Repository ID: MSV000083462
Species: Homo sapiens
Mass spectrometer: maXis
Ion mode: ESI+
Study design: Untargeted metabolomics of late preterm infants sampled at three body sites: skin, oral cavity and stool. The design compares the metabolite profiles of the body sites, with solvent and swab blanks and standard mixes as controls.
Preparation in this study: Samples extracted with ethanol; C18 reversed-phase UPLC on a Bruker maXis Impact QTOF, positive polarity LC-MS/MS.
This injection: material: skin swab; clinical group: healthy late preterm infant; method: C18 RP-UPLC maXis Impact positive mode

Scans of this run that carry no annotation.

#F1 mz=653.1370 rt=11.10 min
mz, norm. int.
99.0802, 57
108.0859, 147
115.0774, 63
117.0910, 88
137.1071, 125
166.1295, 75
175.1316, 80
224.1695, 46
233.1757, 123
337.1068, 1000
338.1075, 119
389.2481, 63
447.2933, 92
503.3188, 51
505.3350, 52
563.3862, 97
621.4237, 84

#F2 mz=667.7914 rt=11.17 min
mz, norm. int.
87.0454, 10
115.0772, 12
117.0921, 19
175.1350, 20
186.1241, 11
203.0968, 10
233.1726, 14
331.2080, 10
342.2213, 13
351.7290, 11
371.2433, 19
380.2475, 35
380.7554, 11
389.2515, 36
409.2681, 38
409.7664, 12
438.2889, 26
438.7910, 23
447.3009, 36
467.3175, 17
467.8170, 20
496.3340, 36
496.8319, 19
505.3390, 33
506.3412, 10
525.3569, 16
525.8548, 13
545.3666, 10
553.3580, 12
554.3743, 14
563.3754, 31
621.4213, 20
667.7917, 1000

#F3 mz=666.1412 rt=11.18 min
mz, norm. int.
117.0931, 243
157.1048, 224
175.1339, 409
186.1277, 414
203.0922, 278
232.1163, 340
233.1723, 246
313.2053, 248
351.2253, 276
371.2448, 267
380.2458, 597
380.7498, 601
389.2515, 832
409.2675, 685
409.7704, 601
438.2903, 886
438.7917, 364
447.2943, 780
466.3010, 231
467.3115, 1000
467.8165, 328
468.3100, 248
496.3365, 664
496.8374, 354
505.3322, 618
525.3523, 379
554.3771, 420
563.3762, 573
564.3900, 235
621.4221, 798

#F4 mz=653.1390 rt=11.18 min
mz, norm. int.
99.0831, 85
108.0871, 242
115.0733, 71
117.0907, 182
137.1066, 149
157.1242, 164
166.1258, 108
175.1335, 192
233.1803, 125
273.2059, 66
313.2000, 51
337.1047, 1000
338.1113, 246
389.2614, 103
447.2976, 195
448.2946, 69
503.3312, 57
505.3383, 91
564.3797, 58
621.4190, 125

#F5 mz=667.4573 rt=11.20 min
mz, norm. int.
117.0905, 21
155.0794, 13
174.0732, 10
175.1333, 17
186.1243, 20
233.1768, 9
261.1348, 9
313.1962, 16
351.2247, 11
371.2417, 14
380.2469, 24
389.2509, 24
409.2710, 39
409.7692, 13
438.2899, 41
438.7933, 14
447.2981, 40
448.2979, 9
467.3077, 23
467.8197, 10
496.3318, 31
505.3344, 33
525.3527, 20
525.8627, 10
545.3709, 8
554.3777, 10
563.3817, 28
564.3875, 11
583.3992, 10
612.9144, 9
621.4204, 36
667.4572, 1000

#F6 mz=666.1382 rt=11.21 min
mz, norm. int.
117.0914, 612
157.1051, 340
174.0736, 327
175.1329, 241
186.1245, 405
232.1103, 199
313.2043, 272
351.2207, 263
380.2469, 507
380.7519, 487
389.2522, 1000
409.2701, 415
409.7729, 221
438.2922, 735
438.7902, 362
447.2939, 596
467.3115, 552
467.8137, 466
496.3306, 778
496.8300, 252
505.3374, 704
525.3525, 286
545.3728, 203
554.3738, 357
554.8713, 253
563.3799, 708
583.3922, 229
621.4218, 737
622.4292, 211

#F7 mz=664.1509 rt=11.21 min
mz, norm. int.
117.0910, 570
157.1056, 239
175.1366, 439
186.1259, 303
233.1776, 273
313.1992, 550
331.2097, 259
351.2300, 284
371.2410, 501
380.2470, 665
380.7496, 308
389.2567, 787
390.2581, 379
400.2624, 239
409.2682, 910
409.7722, 659
429.2889, 281
438.2897, 893
438.7926, 472
439.2922, 281
447.2962, 1000
467.3133, 747
467.8111, 632
468.3210, 310
496.3342, 602
496.8332, 582
505.3388, 729
506.3351, 250
525.3513, 686
525.8563, 245
526.3564, 246
554.3728, 313
554.8773, 318
563.3810, 596
621.4183, 676
622.4300, 288

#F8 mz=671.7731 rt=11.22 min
mz, norm. int.
137.1103, 23
174.0749, 40
249.0674, 24
250.8622, 26
286.8888, 72
307.1090, 36
424.2009, 26
447.2979, 35
481.2400, 25
505.3454, 27
622.4367, 24
667.4535, 29
667.7962, 191
668.1265, 1000
668.4595, 960
668.7977, 408
669.1356, 91
669.4614, 75
669.9421, 34

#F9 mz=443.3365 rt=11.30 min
mz, norm. int.
179.0679, 68
264.1102, 63
271.1098, 61
324.6501, 71
352.6811, 562
353.1830, 201
353.6798, 311
354.1799, 179
354.6777, 74
389.1717, 86
441.3223, 90
443.3373, 1000

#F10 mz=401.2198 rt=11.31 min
mz, norm. int.
115.9662, 132
116.9720, 109
117.9608, 126
118.9682, 110
133.9752, 106
151.9814, 56
264.1026, 77
271.1112, 73
324.6519, 78
352.6806, 179
353.1773, 164
353.6823, 116
354.1832, 66
399.2506, 66
399.3110, 1000

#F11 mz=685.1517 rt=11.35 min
mz, norm. int.
115.0732, 305
175.1334, 405
261.1342, 347
313.1957, 389
331.2136, 302
380.2494, 626
389.2533, 416
409.2677, 706
438.2868, 321
438.7932, 298
447.2966, 615
467.3118, 1000
496.3334, 676
505.3346, 389
525.3578, 393
563.3795, 660
583.3881, 351
621.4189, 340
679.4589, 534

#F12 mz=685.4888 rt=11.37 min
mz, norm. int.
99.0825, 310
117.0920, 331
175.1341, 539
186.1254, 578
313.1993, 299
331.2082, 387
337.1117, 377
371.2436, 306
380.2455, 1000
380.7585, 401
389.2510, 877
409.2652, 595
409.7719, 317
429.2867, 423
438.2867, 613
438.7859, 458
447.3006, 623
448.2980, 451
467.3080, 778
467.8141, 451
468.3172, 303
496.3329, 451
505.3413, 785
525.8507, 514
554.3696, 278
563.3814, 828
564.3708, 278
603.4060, 278
621.4219, 535
679.4597, 726

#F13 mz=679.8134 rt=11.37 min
mz, norm. int.
117.0918, 54
175.1347, 118
186.1246, 127
215.1433, 57
233.1758, 109
337.1093, 531
338.1108, 148
351.2249, 54
365.1374, 1000
366.1400, 259
371.7526, 52
380.2600, 92
380.7444, 67
387.2346, 53
389.2590, 84
409.2665, 99
410.2763, 71
438.2850, 168
438.7880, 123
447.2961, 159
448.2937, 74
467.3129, 146
487.3240, 68
495.3224, 91
496.3342, 120
496.8358, 68
505.3387, 117
554.3740, 64
563.3825, 100
583.3917, 93
621.4218, 78
641.4374, 72
676.7860, 85
677.1177, 111
677.4055, 177
677.4610, 111

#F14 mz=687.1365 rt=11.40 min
mz, norm. int.
87.0457, 11
117.0914, 19
157.1223, 17
186.1245, 11
232.1163, 13
233.1759, 12
331.2047, 15
351.2276, 22
371.2383, 12
380.2518, 20
380.7471, 12
389.2562, 23
409.2667, 27
409.7666, 18
410.2680, 12
438.2897, 34
438.7882, 12
447.2968, 33
467.3136, 28
467.8130, 23
487.3208, 14
496.3308, 20
505.3376, 36
506.3363, 19
525.3545, 19
554.3759, 17
563.3831, 19
583.3932, 20
621.4217, 44
641.4343, 14
679.4636, 51
680.4703, 13
684.4804, 11
687.1387, 1000

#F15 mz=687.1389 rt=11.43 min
mz, norm. int.
115.0720, 10
117.0915, 19
157.1025, 16
186.1258, 11
233.1788, 13
313.1975, 10
351.2226, 18
351.7313, 10
371.2425, 18
380.2480, 33
389.2561, 17
408.2622, 15
409.2693, 41
409.7678, 10
438.2907, 39
438.7935, 16
439.2967, 11
447.2969, 41
448.3007, 17
467.3146, 52
467.8140, 24
496.3309, 44
496.8314, 18
505.3346, 30
525.3599, 14
554.3735, 17
563.3774, 39
564.3758, 10
583.3949, 11
612.4113, 10
621.4203, 30
622.4297, 13
679.4678, 25
680.4656, 19
687.1390, 1000

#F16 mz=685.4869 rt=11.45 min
mz, norm. int.
117.0922, 507
157.1044, 212
175.1302, 341
186.1268, 252
233.1752, 167
244.1707, 221
313.1977, 189
331.2061, 265
342.2205, 222
351.2254, 292
380.2455, 771
389.2530, 681
400.2631, 205
409.2695, 778
409.7748, 348
438.2873, 1000
438.7929, 269
447.2989, 668
448.3010, 171
467.3104, 598
467.8077, 339
496.3262, 409
496.8247, 235
505.3390, 661
506.3355, 231
525.3532, 322
525.8528, 154
554.3721, 157
563.3721, 464
564.3853, 197
583.3944, 296
621.4210, 620
679.4634, 663

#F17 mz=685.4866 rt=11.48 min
mz, norm. int.
117.0921, 562
175.1335, 457
186.1247, 405
273.1888, 352
313.1990, 484
331.2099, 333
351.2228, 297
351.7260, 299
371.2404, 297
380.2505, 471
380.7508, 479
389.2541, 1000
409.2693, 762
409.7657, 352
429.2811, 347
438.2901, 778
438.7969, 355
447.2963, 864
467.3093, 631
467.8131, 313
496.3348, 565
496.8341, 413
505.3368, 765
506.3413, 290
525.3464, 485
525.8479, 349
554.3795, 603
554.8801, 263
563.3798, 393
564.3887, 290
583.8976, 266
603.4178, 285
621.4232, 640
622.4235, 288
679.4628, 795
680.4731, 261

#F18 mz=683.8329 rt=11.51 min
mz, norm. int.
117.0908, 678
175.1335, 433
186.1252, 375
233.1742, 270
313.1984, 269
331.2151, 246
337.1048, 207
342.2247, 226
342.7254, 246
365.1359, 266
366.1400, 246
371.2437, 371
380.2474, 408
389.2516, 706
409.2698, 598
409.7674, 467
438.2903, 792
438.7901, 623
447.2946, 1000
467.3116, 882
467.8142, 371
468.3204, 225
496.3336, 312
505.3343, 771
525.3498, 599
545.3618, 218
554.3770, 262
554.8788, 349
563.3777, 344
603.4158, 207
621.4213, 647
622.4365, 240
679.4637, 574
680.4575, 219

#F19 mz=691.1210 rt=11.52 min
mz, norm. int.
233.1131, 28
249.0634, 22
305.0906, 22
423.1945, 20
563.3720, 25
687.1378, 180
687.4718, 1000
687.8066, 800
687.9672, 23
688.1420, 356
688.4735, 120
688.8173, 31

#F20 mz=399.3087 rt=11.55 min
mz, norm. int.
115.9653, 114
116.9721, 69
117.9625, 46
133.9733, 90
149.9884, 54
399.3097, 1000

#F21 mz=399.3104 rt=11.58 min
mz, norm. int.
115.9643, 181
116.9747, 61
118.9653, 108
126.9651, 54
133.9737, 131
373.9579, 64
397.2961, 57
399.3105, 1000

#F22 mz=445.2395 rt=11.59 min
mz, norm. int.
333.1108, 48
389.1802, 46
443.3349, 1000
445.2385, 274

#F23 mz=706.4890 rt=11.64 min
mz, norm. int.
115.0755, 42
365.1383, 373
366.1432, 84
380.2481, 79
380.7475, 33
389.2498, 38
409.2664, 58
438.2926, 59
447.2980, 47
466.3047, 32
467.3082, 50
496.3303, 51
554.8690, 34
661.4393, 37
679.4659, 51
706.4840, 1000

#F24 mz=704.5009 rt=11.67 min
mz, norm. int.
117.0921, 131
175.1345, 213
186.1272, 181
215.1467, 149
233.1747, 117
313.2005, 129
365.1373, 1000
366.1429, 156
371.2417, 175
380.2485, 256
389.2598, 344
409.2657, 179
409.7788, 182
438.2878, 224
445.2881, 195
447.2990, 344
467.3017, 179
467.8107, 138
496.3323, 303
496.8344, 177
525.3610, 108
554.3674, 131
563.3797, 316
612.4086, 117
621.4216, 177
622.4199, 147
641.4337, 121
679.4673, 178
680.4570, 113

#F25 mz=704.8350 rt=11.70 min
mz, norm. int.
117.0916, 233
155.0787, 104
157.1033, 167
175.1333, 185
186.1261, 123
215.1480, 216
232.1144, 114
322.2076, 120
331.2108, 127
351.2251, 134
365.1385, 1000
366.1475, 151
380.2449, 186
389.2538, 249
409.2710, 414
410.2708, 112
437.7808, 126
438.2875, 585
438.7843, 147
447.2909, 143
448.3005, 108
467.3090, 503
467.8199, 183
496.3300, 232
505.3427, 280
506.3391, 116
525.3477, 252
525.8525, 123
554.3788, 111
563.3729, 311
621.4223, 325
622.4307, 137
679.4621, 246

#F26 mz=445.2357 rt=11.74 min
mz, norm. int.
259.0327, 59
315.1022, 70
333.1149, 52
389.1715, 185
399.2349, 72
443.3367, 1000
445.2382, 457

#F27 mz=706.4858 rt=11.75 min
mz, norm. int.
99.0802, 14
117.0909, 27
186.1254, 23
215.1449, 11
273.1839, 11
331.2107, 12
351.2229, 25
365.1366, 68
366.1411, 22
371.2402, 11
380.2476, 28
380.7477, 15
389.2511, 27
409.2693, 50
409.7693, 20
437.2911, 12
438.2872, 42
438.7914, 20
447.2928, 32
448.2974, 11
467.3104, 38
467.8156, 24
468.3152, 13
496.3338, 43
496.8364, 22
505.3405, 20
525.3598, 20
525.8590, 17
554.3713, 21
554.8772, 18
555.3751, 14
563.3843, 22
621.4219, 22
679.4670, 26
680.4711, 17
706.4847, 1000

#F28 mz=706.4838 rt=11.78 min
mz, norm. int.
117.0921, 16
157.1042, 11
175.1322, 13
186.1243, 22
215.1438, 13
273.1890, 11
342.2169, 11
351.2339, 14
365.1361, 52
366.1414, 13
371.2401, 12
380.2478, 39
380.7470, 15
389.2527, 32
409.2695, 31
409.7698, 28
438.2910, 47
438.7968, 27
447.2949, 27
448.3030, 11
467.3065, 26
467.8130, 35
496.3335, 31
496.8340, 15
505.3387, 25
525.3541, 19
525.8597, 11
554.3790, 16
563.3737, 24
583.3911, 21
612.4162, 16
621.4221, 29
622.4243, 11
679.4550, 24
680.4585, 11
706.4857, 1000

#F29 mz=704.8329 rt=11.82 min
mz, norm. int.
99.0815, 195
117.0897, 216
186.1231, 260
331.2135, 311
351.2280, 405
365.1381, 1000
371.2474, 249
380.2468, 477
380.7553, 241
389.2548, 442
400.2622, 191
409.2671, 742
409.7683, 436
438.2904, 624
438.7888, 566
447.2935, 583
467.3108, 868
467.8090, 317
468.3121, 233
496.3331, 839
496.8320, 566
505.3371, 692
525.3459, 294
525.8580, 242
554.3700, 452
563.3807, 345
583.3890, 226
621.4222, 415
622.4232, 226
679.4585, 656
680.4637, 305

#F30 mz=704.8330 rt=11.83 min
mz, norm. int.
117.0913, 357
175.1336, 222
233.1760, 314
313.2021, 311
342.2173, 280
351.2233, 200
365.1390, 1000
371.2392, 271
380.2450, 759
380.7477, 252
389.2542, 497
409.2676, 599
409.7656, 545
429.2843, 234
438.2906, 839
438.7878, 274
447.2952, 598
448.3010, 266
467.3110, 765
467.8120, 386
496.3292, 738
496.8344, 433
505.3367, 599
525.3524, 542
525.8568, 320
554.3749, 314
554.8784, 252
563.3798, 466
564.3885, 285
583.3986, 428
621.4183, 554
622.4259, 255
679.4649, 756
680.4636, 266
